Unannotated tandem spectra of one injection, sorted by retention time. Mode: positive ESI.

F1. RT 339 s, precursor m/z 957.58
489.2823=934  490.2854=1000  491.2896=301

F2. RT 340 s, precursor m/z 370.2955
56.0502=37  60.0451=161  67.0548=33  68.0501=46  69.0706=38  74.0606=920  81.0704=52  86.0605=45  94.0655=31  95.0860=51  102.0554=40  116.0708=1000  116.1072=43  280.2637=32  292.2637=72

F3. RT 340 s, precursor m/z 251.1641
95.0861=31  97.0287=44  149.0597=75  151.0753=96  163.0753=127  177.0910=665  178.0944=44  191.1067=1000  192.1101=73  204.1146=92  205.1224=108  233.1536=424  234.1570=44  251.1643=239

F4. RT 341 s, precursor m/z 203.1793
55.0548=44  57.0704=32  67.0548=69  69.0704=153  79.0546=37  81.0703=438  83.0859=47  91.0547=61  93.0702=130  95.0858=624  105.0700=429  106.0731=32  107.0857=286  109.1013=414  119.0856=346  121.1012=230  123.1167=92  133.1010=406  135.1167=59  145.1009=33  147.1166=1000  148.1201=83  160.1244=41  161.1322=254  175.1479=80  203.1791=990

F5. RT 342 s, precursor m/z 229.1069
55.0550=359  57.0343=55  83.0498=902  85.0290=1000  101.0602=87  111.0443=50

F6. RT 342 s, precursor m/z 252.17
57.0707=47  95.0860=39  97.0289=58  149.0599=87  151.0756=101  163.0756=130  175.0755=31  177.0912=676  178.0946=142  191.1069=1000  192.1102=215  204.1148=84  205.1222=108  233.1539=364  234.1573=119  252.1678=76

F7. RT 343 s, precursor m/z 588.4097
334.2461=12  447.3293=52  474.3403=19  475.3328=8  503.3190=6  560.4136=135  561.4153=21  570.4006=7  588.4093=1000

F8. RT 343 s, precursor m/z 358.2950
55.0550=47  56.0501=44  57.0705=64  60.0450=1000  67.0548=134  69.0704=122  71.0861=35  72.0448=54  79.0546=65  81.0340=42  81.0703=182  83.0859=85  84.0447=47  91.0547=79  93.0702=90  94.0655=45  95.0859=198  97.1014=70  98.0601=41  102.0553=151  105.0703=62  107.0858=80  109.1013=96  119.0856=118  121.1012=66  133.1012=85  135.1166=41  245.2257=51  262.2527=500  263.2371=33  263.2581=34  280.2631=318  298.2744=59  317.1805=34  322.2738=41  340.2850=34

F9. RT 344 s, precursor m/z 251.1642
57.0707=46  69.0705=33  71.0861=33  73.0474=53  81.0704=66  91.0580=85  95.0859=52  97.0285=65  109.1017=46  121.1018=46  135.1171=39  149.0602=81  149.0962=33  151.0753=96  163.0752=133  175.0757=35  177.0910=591  178.0949=39  191.1067=1000  192.1101=58  204.1143=58  205.1222=114  233.1536=401  251.1644=267

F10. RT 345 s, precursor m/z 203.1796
55.0549=55  57.0706=56  67.0550=62  69.0704=149  79.0548=33  81.0703=331  83.0861=41  91.0545=109  93.0702=94  95.0859=398  105.0701=719  106.0732=38  107.0857=222  109.1014=390  119.0856=404  121.1013=206  123.1169=100  133.1012=407  135.1165=61  147.1167=1000  148.1201=72  160.1248=38  161.1324=302  175.1481=142  203.1793=784

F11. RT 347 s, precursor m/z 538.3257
188.0681=509  278.1725=255  379.2354=77  425.2408=1000  426.2442=135  538.3254=291

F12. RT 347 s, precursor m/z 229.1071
55.0549=345  57.0342=41  83.0496=750  85.0288=1000  88.0763=32  101.0601=68  111.0443=48

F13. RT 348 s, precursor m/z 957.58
489.2823=903  490.2855=1000  491.2891=298

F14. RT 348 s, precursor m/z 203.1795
55.0549=44  57.0706=49  67.0550=76  69.0704=157  81.0704=364  83.0859=44  91.0546=102  93.0703=135  95.0859=575  105.0702=699  106.0733=43  107.0858=271  109.1014=445  119.0857=404  121.1014=259  123.1169=129  133.1012=495  135.1170=57  147.1168=999  148.1196=76  160.1243=44  161.1324=281  175.1481=157  203.1794=1000

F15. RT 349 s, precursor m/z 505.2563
72.0813=33  107.0859=33  121.1012=37  123.1173=30  154.0838=257  171.0801=155  278.1725=388  279.1758=94  285.1484=87  345.2514=129  391.2569=1000  392.2602=369

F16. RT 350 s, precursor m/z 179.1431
55.0186=56  55.0550=227  67.0549=742  69.0705=174  71.0495=36  79.0547=624  81.0340=181  81.0704=1000  82.0735=38  83.0497=352  83.0860=213  85.0652=42  91.0547=438  93.0703=482  95.0496=108  95.0859=884  96.0893=37  96.9379=40  97.0652=371  97.1017=61  99.0808=36  105.0702=282  107.0858=123  109.0651=83  109.1014=175  111.0805=109  113.0962=146  114.9483=35  119.0857=438  121.1013=94  123.0809=48  133.1013=311  135.1167=119  155.9745=106  161.1324=279  179.1430=731

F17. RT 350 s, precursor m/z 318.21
53.9189=84  55.0552=132  56.9657=83  69.0702=89  81.0704=150  83.0496=317  84.1035=80  91.0546=94  93.0706=100  95.0854=108  101.9252=81  105.0702=107  107.0859=103  109.1012=125  119.0859=127  133.1014=101  147.1168=90  159.1165=90  161.1328=106  175.1480=149  179.8282=89  318.2119=1000

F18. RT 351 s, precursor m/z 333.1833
60.8923=371  69.0703=382  81.0702=594  90.9117=402  95.0853=512  121.1010=583  133.1008=464  199.0639=537  205.0857=1000  237.0789=537  275.1090=987  281.1013=492  315.1615=583

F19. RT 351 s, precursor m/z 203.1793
55.0548=36  57.0705=31  67.0549=72  69.0705=108  79.0546=36  81.0703=389  83.0858=35  91.0545=102  93.0702=122  95.0859=508  105.0701=458  107.0857=273  109.1014=445  119.0856=347  121.1013=251  123.1168=116  133.1012=385  135.1168=64  147.1167=959  148.1199=58  160.1234=32  161.1325=241  175.1481=107  203.1793=1000

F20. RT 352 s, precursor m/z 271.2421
55.0550=92  57.0704=68  67.0547=98  69.0705=212  81.0704=287  83.0858=101  93.0703=98  95.0859=387  97.1013=68  105.0700=117  107.0858=247  109.1014=384  119.0857=304  121.1012=279  123.1168=178  133.1013=198  135.1168=182  145.1012=223  147.1167=250  149.1324=201  159.1167=256  161.1324=317  163.1480=191  173.0959=76  173.1321=239  175.1481=337  177.1636=120  185.0953=82  187.1481=186  189.1639=140  201.0906=72  201.1636=395  211.1116=81  215.1794=358  229.1948=178  271.2416=1000

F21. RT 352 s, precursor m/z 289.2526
55.0548=214  67.0546=162  69.0704=573  81.0704=552  83.0860=199  93.0702=198  95.0859=509  105.0701=242  107.0857=917  109.1014=689  119.0856=565  121.1012=426  123.0807=115  123.1169=335  125.0961=173  133.1011=300  135.1165=263  137.1326=121  145.1011=208  147.1166=668  149.1324=207  159.1167=207  161.1325=1000  163.1478=155  165.1270=135  173.1319=184  175.1484=282  179.1430=868  187.1481=182  189.1636=229  201.1637=197  203.1788=99  215.1797=276  229.1947=102  271.2420=309  289.2518=172

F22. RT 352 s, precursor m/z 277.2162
55.0549=139  67.0548=264  69.0705=199  71.0861=158  79.0547=442  81.0704=414  83.0860=154  91.0546=142  93.0703=1000  94.0736=40  95.0859=283  97.1015=44  99.0806=75  105.0702=173  107.0858=585  109.1014=107  117.0702=43  119.0854=131  121.1013=378  131.0855=53  133.1013=131  135.1168=445  143.0856=45  145.1009=54  147.1168=170  149.1323=188  151.1118=57  161.1323=126  163.1119=43  163.1481=96  171.1167=52  175.1480=45  179.1427=48  185.1327=45  235.1692=138  277.2160=205

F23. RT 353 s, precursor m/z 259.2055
55.0549=131  57.0705=172  67.0548=90  69.0704=163  71.0861=119  79.0547=67  81.0703=167  83.0859=174  91.0546=122  93.0703=91  95.0859=81  99.0807=88  105.0701=901  117.0700=336  119.0855=169  121.0647=78  129.0700=274  131.0856=345  133.1012=133  143.0854=643  145.1011=189  147.1167=652  157.1010=215  159.1167=136  161.1323=1000  162.1360=92  171.1169=182  173.1324=482  175.1478=63  185.1324=392  187.1479=108  189.1273=388  199.1479=403  213.1634=74  241.1946=289  259.2056=345

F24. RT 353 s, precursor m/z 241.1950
55.0550=48  57.0705=124  69.0704=124  71.0861=83  81.0703=53  83.0860=53  91.0544=27  93.0700=40  95.0859=34  97.1013=42  105.0701=72  107.0853=37  117.0700=246  119.0855=29  129.0698=251  131.0855=322  132.0889=26  143.0854=324  145.1010=112  147.1167=142  157.1011=271  159.1165=93  161.1322=95  171.1167=385  172.1200=27  173.1323=572  174.1357=44  183.1169=29  185.1324=618  186.1362=59  187.1482=46  199.1479=541  200.1510=60  208.8832=72  213.1636=31  241.1948=1000

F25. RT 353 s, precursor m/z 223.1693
55.0549=222  57.0706=127  67.0548=528  69.0705=304  79.0547=407  81.0703=748  83.0860=191  93.0703=700  95.0859=1000  97.0650=74  97.1014=105  105.0700=75  107.0494=124  107.0857=774  109.1014=479  117.0703=73  121.0649=117  121.1013=926  122.1046=72  123.1170=144  125.0596=103  131.0855=135  135.0803=162  135.1168=412  137.1323=205  139.0756=79  145.1009=106  149.0961=133  155.9747=246  163.1481=163  177.1638=635  177.9566=130  178.1673=80  187.1476=161  205.1585=338  223.1686=169

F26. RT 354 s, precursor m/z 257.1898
55.0550=145  57.0706=154  67.0547=40  69.0705=236  81.0703=50  83.0860=175  85.1016=54  95.0860=81  97.1015=170  107.0857=52  109.1014=47  121.0650=479  121.1011=49  123.1170=85  133.1011=46  135.0804=114  145.1009=61  147.0804=314  149.0962=54  159.0805=301  161.0960=520  162.0995=43  171.1163=44  173.0961=1000  173.1327=60  174.0992=77  175.1116=214  187.1116=454  189.1270=45  201.1275=309  215.1428=101  233.8992=43  257.1899=245

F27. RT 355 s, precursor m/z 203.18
55.0548=38  67.0548=51  69.0704=131  81.0703=395  83.0858=39  91.0545=77  93.0702=100  95.0859=400  105.0701=385  107.0858=227  109.1014=308  119.0857=342  121.1013=197  123.1169=91  133.1012=406  135.1166=39  147.1167=905  148.1200=63  160.1245=56  161.1324=247  175.1481=75  203.1793=1000

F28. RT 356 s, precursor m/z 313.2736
55.0549=94  57.0342=299  57.0706=1000  67.0548=147  69.0704=161  71.0861=690  81.0703=228  83.0859=181  85.1016=463  89.0601=69  95.0858=350  97.1015=102  103.0756=55  109.1014=146  123.1171=49  218.8679=33  313.2729=115

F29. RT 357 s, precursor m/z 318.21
63.9428=58  67.0550=73  77.0455=55  81.0704=60  89.1084=51  91.8957=53  93.0821=55  95.0858=75  133.1014=95  152.8717=59  318.2122=1000

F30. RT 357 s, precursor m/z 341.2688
55.0549=477  57.0705=335  60.0450=127  67.0548=288  69.0705=1000  71.0862=191  79.0546=101  81.0703=708  83.0495=42  83.0860=909  85.1013=43  91.0544=97  93.0704=185  95.0859=725  97.0649=115  97.1015=659  105.0701=151  107.0859=219  109.1014=457  111.0806=75  111.1171=168  119.0856=258  121.1014=208  123.0805=41  123.1167=202  133.1011=301  135.1170=151  137.0958=44  137.1321=82  147.1167=229  149.1323=103  151.1116=90  161.1319=119  175.1481=90  245.2263=38  324.3263=45

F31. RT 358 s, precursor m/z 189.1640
55.0550=44  67.0549=48  69.0706=114  81.0705=426  83.0861=34  91.0547=121  93.0704=119  95.0860=391  105.0703=421  107.0859=247  109.1016=164  119.0858=375  121.1014=102  133.1014=1000  134.1045=52  145.1014=43  146.1092=31  147.1170=384  161.1327=129  189.1639=901

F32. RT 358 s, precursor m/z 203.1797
55.0549=29  67.0550=59  69.0705=109  79.0546=37  81.0704=339  83.0859=32  91.0546=51  93.0702=116  95.0859=497  105.0702=276  107.0859=257  109.1015=351  119.0858=272  121.1014=283  123.1169=105  133.1013=385  135.1168=63  147.1168=821  148.1203=57  160.1245=33  161.1325=232  175.1482=76  203.1795=1000

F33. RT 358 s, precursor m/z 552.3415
154.0839=109  308.1617=116  326.1728=683  327.1754=54  393.2513=101  439.2570=1000  440.2603=127  552.3412=439

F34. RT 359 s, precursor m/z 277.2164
55.0185=113  55.0549=288  57.0706=160  67.0549=676  69.0705=651  71.0862=238  79.0548=605  81.0341=663  81.0704=816  83.0497=193  83.0861=199  91.0548=278  93.0703=1000  95.0496=623  95.0859=410  97.1015=96  99.0808=107  105.0702=346  107.0858=567  109.0652=156  109.1016=321  119.0857=272  121.1015=363  123.1171=127  125.0962=97  133.1014=294  135.1167=192  147.1169=252  149.1326=214  151.1119=380  161.1327=187  165.1277=204  171.1170=117  175.1482=122  179.1432=107  277.2164=467

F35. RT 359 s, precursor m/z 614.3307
166.0475=57  346.2383=26  368.2196=26  386.2302=510  387.2327=50  414.2246=27  440.2408=26  471.2737=36  514.2772=63  614.3304=1000

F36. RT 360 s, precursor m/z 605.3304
57.0707=6  64.0737=9  64.0774=25  81.0703=9  157.0469=23  269.0996=17  377.2297=189  378.2335=15  405.2241=10  431.2382=28  471.2718=48  505.2777=43  545.3078=15  605.3291=1000

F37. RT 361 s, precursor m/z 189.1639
55.0548=32  67.0548=30  69.0704=104  81.0703=490  91.0545=96  93.0702=80  95.0858=331  105.0701=334  107.0857=235  109.1014=134  119.0856=245  121.1013=109  133.1011=1000  134.1042=54  146.1088=41  147.1167=285  161.1324=103  189.1636=967

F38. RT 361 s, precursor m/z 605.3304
157.0467=35  269.0987=23  377.2297=238  378.2332=85  431.2385=27  471.2684=55  472.2762=23  505.2776=64  506.2823=25  545.3074=11  605.3290=1000

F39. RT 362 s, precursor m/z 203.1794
55.0548=39  67.0548=68  69.0704=145  79.0546=33  81.0703=437  83.0860=40  84.9600=37  91.0547=87  93.0703=139  95.0859=542  105.0701=428  106.0732=31  107.0858=305  109.1014=458  119.0856=375  121.1013=244  123.1170=101  133.1011=390  134.1044=30  135.1167=60  143.0855=43  145.1010=38  147.1167=950  148.1197=70  159.1163=43  160.1243=55  161.1324=263  175.1480=84  203.1794=1000

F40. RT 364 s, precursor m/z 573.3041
125.0208=70  251.0892=53  267.0840=79  269.0995=268  471.2716=1000  472.2751=137

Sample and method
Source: Euphorbiaceae
MS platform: Q-Exactive Plus
Preparation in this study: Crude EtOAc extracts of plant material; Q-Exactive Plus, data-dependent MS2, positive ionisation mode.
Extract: ethyl acetate
Material: plant crude extract
Method: Q-Exactive Plus, ddMS2, positive mode
Setting: New Caledonia
Data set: New Caledonian Euphorbiaceae part1
Keywords: euphorbiaceae, new-caledonia
